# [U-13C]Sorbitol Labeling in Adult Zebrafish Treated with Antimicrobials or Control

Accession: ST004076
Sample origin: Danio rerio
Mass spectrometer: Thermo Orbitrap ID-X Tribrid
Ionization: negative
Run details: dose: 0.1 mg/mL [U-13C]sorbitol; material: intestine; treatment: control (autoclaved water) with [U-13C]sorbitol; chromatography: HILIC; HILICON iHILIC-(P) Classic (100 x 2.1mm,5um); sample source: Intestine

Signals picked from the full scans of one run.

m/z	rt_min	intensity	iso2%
112.986	14.42	3.7e5	-
191.020	14.43	1.5e6	-
141.017	14.51	8.6e5	-
119.035	14.51	5.1e5	-
156.946	14.51	4.5e5	-
112.986	14.51	3.7e5	-
174.957	14.55	4.0e6	-
112.986	14.55	3.9e5	-
112.986	14.60	3.9e5	-
112.986	14.65	3.9e5	-
119.035	14.66	5.9e5	-
119.035	14.69	5.8e5	-
174.957	14.70	4.0e6	-
119.035	14.73	5.7e5	-
112.986	14.73	3.9e5	-
112.986	14.75	3.7e5	-
156.946	14.77	4.2e5	-
112.986	14.79	3.9e5	-
119.035	14.81	5.7e5	-
156.946	14.81	4.1e5	-
145.098	14.89	6.2e5	-
112.986	14.92	3.7e5	-
174.957	14.94	3.4e6	-
112.986	14.94	3.9e5	-
119.035	14.99	5.9e5	-
112.986	15.00	3.8e5	-
112.986	15.04	4.0e5	-
145.098	15.04	3.4e5	-
174.957	15.06	3.4e6	-
156.946	15.13	3.8e5	-
119.035	15.15	6.0e5	-
112.986	15.15	4.0e5	-
173.105	15.17	6.2e5	-
112.986	15.23	3.9e5	-
112.986	15.27	4.0e5	-
174.957	15.30	3.1e6	-
119.035	15.32	6.4e5	-
119.035	15.34	6.3e5	-
156.946	15.36	3.6e5	-
112.986	15.41	4.2e5	-
119.035	15.43	6.3e5	-
112.986	15.43	3.7e5	-
156.946	15.43	3.5e5	-
119.035	15.51	6.3e5	-
112.986	15.53	4.1e5	-
174.957	15.56	3.2e6	-
119.035	15.60	6.6e5	-
174.957	15.63	3.1e6	-
112.986	15.66	4.0e5	-
119.035	15.69	6.8e5	-
112.986	15.69	4.2e5	-
112.986	15.74	4.3e5	-
156.946	15.79	3.4e5	-
119.035	15.81	6.8e5	-
174.957	15.83	3.0e6	-
119.035	15.85	6.9e5	-
112.986	15.86	4.3e5	-
112.986	15.89	4.2e5	-
112.986	15.97	4.2e5	-
112.986	16.05	4.2e5	-
174.957	16.07	2.7e6	-
119.035	16.07	6.9e5	-
112.986	16.07	4.1e5	-
119.035	16.19	6.8e5	1
112.986	16.21	4.3e5	-
112.986	16.28	4.3e5	-
174.957	16.33	2.6e6	-
112.986	16.34	4.3e5	-
119.035	16.36	6.7e5	-
119.035	16.38	6.9e5	-
112.986	16.38	4.4e5	-
119.035	16.44	6.8e5	-
119.035	16.47	6.9e5	-
112.986	16.47	4.3e5	-
156.946	16.48	2.9e5	-
112.986	16.51	4.2e5	-
112.986	16.56	4.1e5	-
112.986	16.59	4.3e5	-
174.957	16.65	2.6e6	-
112.986	16.76	4.1e5	-
112.986	16.78	4.4e5	-
112.986	16.80	4.2e5	-
174.957	16.83	2.6e6	-
119.035	16.90	6.8e5	-
112.986	16.90	4.2e5	-
119.035	16.99	7.0e5	-
112.986	17.02	4.5e5	-
174.957	17.06	2.6e6	-
119.035	17.06	6.9e5	-
112.986	17.07	4.4e5	-
119.035	17.15	6.9e5	-
112.986	17.15	4.4e5	-
174.957	17.19	2.5e6	-
119.035	17.22	6.7e5	-
174.957	17.23	2.6e6	-
119.035	17.26	7.0e5	-
112.986	17.26	4.2e5	-
119.035	17.29	6.8e5	1
174.957	17.34	2.6e6	-
112.986	17.34	4.2e5	-
119.035	17.36	7.0e5	-
174.957	17.44	2.5e6	-
119.035	17.46	6.9e5	-
112.986	17.47	4.6e5	-
174.957	17.49	2.5e6	-
174.957	17.56	2.5e6	-
112.986	17.56	4.3e5	-
119.035	17.57	7.0e5	-
119.035	17.61	6.7e5	-
174.957	17.65	2.5e6	-
112.986	17.68	4.3e5	-
112.986	17.70	4.7e5	-
112.986	17.73	4.4e5	-
156.946	17.76	2.6e5	-
119.035	17.77	6.8e5	-
112.986	17.79	4.2e5	-
174.957	17.81	2.3e6	-
320.063	17.82	4.8e5	-
112.986	17.88	4.5e5	-
112.986	17.99	4.3e5	-
119.035	18.00	7.0e5	-
112.986	18.01	4.6e5	-
174.957	18.06	2.4e6	-
112.986	18.06	4.4e5	-
112.986	18.11	4.3e5	-
119.035	18.14	7.1e5	-
174.957	18.20	2.4e6	-
112.986	18.28	4.5e5	-
112.986	18.41	4.4e5	-
174.957	18.44	2.3e6	-
119.035	18.47	7.1e5	-
112.986	18.55	4.5e5	-
112.986	18.57	4.4e5	-
174.957	18.59	2.2e6	-
238.892	18.59	6.8e5	1
119.035	18.64	6.7e5	-
174.957	18.71	2.3e6	-
119.035	18.74	7.0e5	1
112.986	18.76	4.5e5	-
119.035	18.78	7.0e5	-
174.957	18.82	2.3e6	-
119.035	18.83	6.9e5	-
112.986	18.90	4.5e5	-
112.986	18.94	4.6e5	-
174.957	19.01	2.3e6	-
119.035	19.01	7.2e5	-
119.035	19.06	7.0e5	-
112.986	19.07	4.5e5	-
119.035	19.16	7.1e5	-
112.986	19.22	4.4e5	-
112.986	19.24	4.3e5	-
174.957	19.26	2.2e6	-
112.986	19.28	4.2e5	-
119.035	19.30	7.0e5	-
112.986	19.38	4.5e5	-
89.024	19.38	1.6e5	-
119.035	19.47	6.9e5	-
174.957	19.48	2.2e6	-
